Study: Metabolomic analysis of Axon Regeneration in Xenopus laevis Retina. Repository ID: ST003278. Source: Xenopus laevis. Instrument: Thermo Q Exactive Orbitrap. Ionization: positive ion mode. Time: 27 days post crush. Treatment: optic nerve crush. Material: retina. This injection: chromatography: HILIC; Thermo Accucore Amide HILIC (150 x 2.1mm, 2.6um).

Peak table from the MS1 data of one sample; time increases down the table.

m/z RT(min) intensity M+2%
342.1012 0.67 1.0e6 -
277.1045 0.67 9.9e5 -
708.4881 0.67 9.9e5 -
409.1827 0.67 9.9e5 -
350.1662 0.67 9.9e5 -
222.1697 0.67 9.6e5 -
224.1754 0.67 9.5e5 -
321.1304 0.67 9.4e5 -
256.1750 0.67 9.4e5 -
156.0419 0.67 8.9e5 -
280.2994 0.67 8.8e5 -
268.2113 0.67 8.8e5 -
509.2868 0.67 8.7e5 -
174.1487 0.67 8.7e5 -
393.2087 0.67 8.6e5 -
254.2837 0.67 8.5e5 -
318.2916 0.67 8.5e5 -
432.2797 0.67 8.4e5 -
302.2838 0.67 8.4e5 -
155.1541 0.67 8.3e5 -
403.1926 0.67 8.3e5 -
317.0487 0.67 8.3e5 -
314.3047 0.67 8.2e5 -
172.1693 0.67 8.1e5 -
188.1643 0.67 8.0e5 -
144.1382 0.67 8.0e5 -
479.0948 0.67 7.8e5 -
129.1386 0.67 7.6e5 -
117.1024 0.67 7.5e5 -
122.0965 0.67 7.4e5 -
140.0681 0.67 7.4e5 -
143.1178 0.67 7.3e5 -
228.2683 0.67 7.3e5 -
322.1348 0.67 7.2e5 -
425.2864 0.67 7.2e5 -
196.1442 0.67 7.1e5 -
348.3254 0.67 7.1e5 -
271.1512 0.67 7.0e5 -
326.2531 0.67 6.9e5 -
114.1045 0.67 6.9e5 -
378.1974 0.67 6.8e5 -
165.1384 0.67 6.8e5 -
186.1850 0.67 6.7e5 -
380.2130 0.67 6.7e5 -
289.1407 0.67 6.7e5 -
193.1811 0.67 6.5e5 -
449.2865 0.67 6.5e5 -
511.0848 0.67 6.5e5 -
577.4129 0.67 6.5e5 -
150.1276 0.67 6.4e5 -
476.3058 0.67 6.4e5 -
598.3424 0.67 6.2e5 -
130.1226 0.67 6.2e5 -
90.9771 0.67 6.1e5 -
437.2350 0.67 6.1e5 -
328.2322 0.67 6.1e5 -
205.1908 0.67 5.9e5 -
444.3310 0.67 5.8e5 -
174.1850 0.67 5.8e5 -
408.2444 0.67 5.6e5 -
172.1329 0.67 5.6e5 -
157.1698 0.67 5.5e5 -
341.2656 0.67 5.4e5 -
214.2162 0.67 5.4e5 -
752.5143 0.67 5.3e5 -
158.9639 0.67 5.1e5 -
155.1177 0.67 5.0e5 -
120.0809 0.67 5.0e5 -
233.2009 0.67 5.0e5 -
457.2762 0.67 5.0e5 -
380.1766 0.67 4.8e5 -
136.1120 0.67 4.8e5 -
295.0878 0.67 4.8e5 -
294.2787 0.67 4.7e5 -
228.2319 0.67 4.7e5 -
158.1174 0.67 4.7e5 -
354.2843 0.67 4.7e5 -
200.2006 0.67 4.6e5 -
272.2942 0.67 4.6e5 -
231.1199 0.67 4.6e5 -
197.1646 0.67 4.6e5 -
229.1408 0.67 4.6e5 -
336.3101 0.67 4.5e5 -
245.1356 0.67 4.5e5 -
329.1718 0.67 4.4e5 -
602.2361 0.67 4.4e5 -
270.3150 0.67 4.2e5 -
417.2083 0.67 4.2e5 -
310.2733 0.67 4.2e5 -
320.2943 0.67 4.2e5 -
347.1823 0.67 4.2e5 -
259.1511 0.67 4.2e5 -
329.1930 0.67 4.2e5 -
210.1334 0.67 4.1e5 -
178.1224 0.67 4.1e5 -
202.1799 0.67 4.0e5 -
183.1490 0.67 4.0e5 -
270.2423 0.67 4.0e5 -
124.0758 0.67 4.0e5 -
122.0732 0.67 4.0e5 -
123.0917 0.67 4.0e5 -
372.2585 0.67 4.0e5 -
405.2603 0.67 3.9e5 -
368.4244 0.67 3.9e5 -
460.2755 0.67 3.9e5 -
242.2837 0.67 3.9e5 -
169.1697 0.67 3.8e5 -
630.2674 0.67 3.8e5 -
350.3258 0.67 3.8e5 -
472.3625 0.67 3.8e5 -
335.1301 0.67 3.7e5 -
356.3153 0.67 3.7e5 -
202.1435 0.67 3.7e5 -
242.2474 0.67 3.7e5 -
340.3204 0.67 3.7e5 -
293.0448 0.67 3.5e5 -
338.1662 0.67 3.5e5 -
221.1857 0.67 3.5e5 -
299.1825 0.67 3.4e5 -
242.9251 0.67 3.4e5 -
315.1773 0.67 3.4e5 -
327.2499 0.67 3.4e5 -
796.5405 0.67 3.3e5 -
148.1330 0.67 3.3e5 -
294.9385 0.67 3.3e5 -
520.3320 0.67 3.3e5 -
268.2631 0.67 3.3e5 -
465.2604 0.67 3.2e5 -
474.2912 0.67 3.2e5 -
322.2947 0.67 3.2e5 -
371.2398 0.67 3.2e5 -
441.1759 0.67 3.1e5 -
421.0472 0.67 3.1e5 -
355.2813 0.67 3.0e5 -
373.2191 0.67 3.0e5 -
587.2737 0.67 3.0e5 -
290.1664 0.67 3.0e5 -
364.3414 0.67 2.9e5 -
339.1196 0.67 2.9e5 -
183.1620 0.67 2.9e5 -
171.1490 0.67 2.8e5 -
481.2610 0.67 2.8e5 -
634.4516 0.67 2.8e5 -
382.1922 0.67 2.7e5 -
127.0866 0.67 2.7e5 -
200.1642 0.67 2.7e5 -
631.2999 0.67 2.7e5 -
355.1144 0.67 2.6e5 -
355.1238 0.67 2.6e5 -
362.9256 0.67 2.6e5 -
571.1206 0.67 2.6e5 -
705.1339 0.67 2.5e5 -
220.2057 0.67 2.5e5 -
161.1071 0.67 2.5e5 -
162.1275 0.67 2.5e5 -
516.3887 0.67 2.4e5 -
428.3362 0.67 2.4e5 -
400.3050 0.67 2.4e5 -
564.3582 0.67 2.3e5 -
385.2916 0.67 2.0e5 -
757.4691 0.67 1.6e5 -
123.0791 0.73 9.2e5 -
94.0655 0.73 8.7e5 -
101.1077 0.73 7.6e5 -
421.3162 0.73 7.5e5 -
99.0921 0.73 5.8e5 -
74.0719 0.73 5.1e5 -
393.2851 0.73 3.9e5 -
479.3581 0.73 3.9e5 -
104.1102 0.73 3.9e5 -
104.1033 0.73 3.5e5 -
489.3609 0.73 3.4e5 -
538.3421 0.73 3.1e5 -
449.3477 0.73 3.0e5 -
398.2405 0.73 2.6e5 -
434.3116 0.73 2.0e5 -
429.3178 0.73 1.8e5 -
399.2498 0.73 1.8e5 -
394.3517 0.73 1.5e5 -
380.3360 0.73 1.4e5 -
775.5517 0.73 1.3e5 -
461.3474 0.73 1.3e5 -
453.1662 0.74 4.9e5 -
527.3103 0.74 3.7e5 -
432.2370 0.74 3.1e5 -
473.2635 0.74 2.7e5 -
443.3333 0.74 1.9e5 -
87.1003 0.85 3.7e5 -
105.1106 0.87 1.1e6 -
429.3718 0.87 1.1e6 4
453.1663 0.87 1.0e6 8
473.2635 0.87 1.0e6 -
132.1018 0.87 1.0e6 -
298.3098 0.87 9.9e5 -
432.2371 0.87 9.7e5 -
83.0609 0.87 9.2e5 -
443.3333 0.87 8.6e5 -
487.3594 0.87 8.5e5 -
437.1924 0.87 8.4e5 -
398.2405 0.87 8.3e5 -
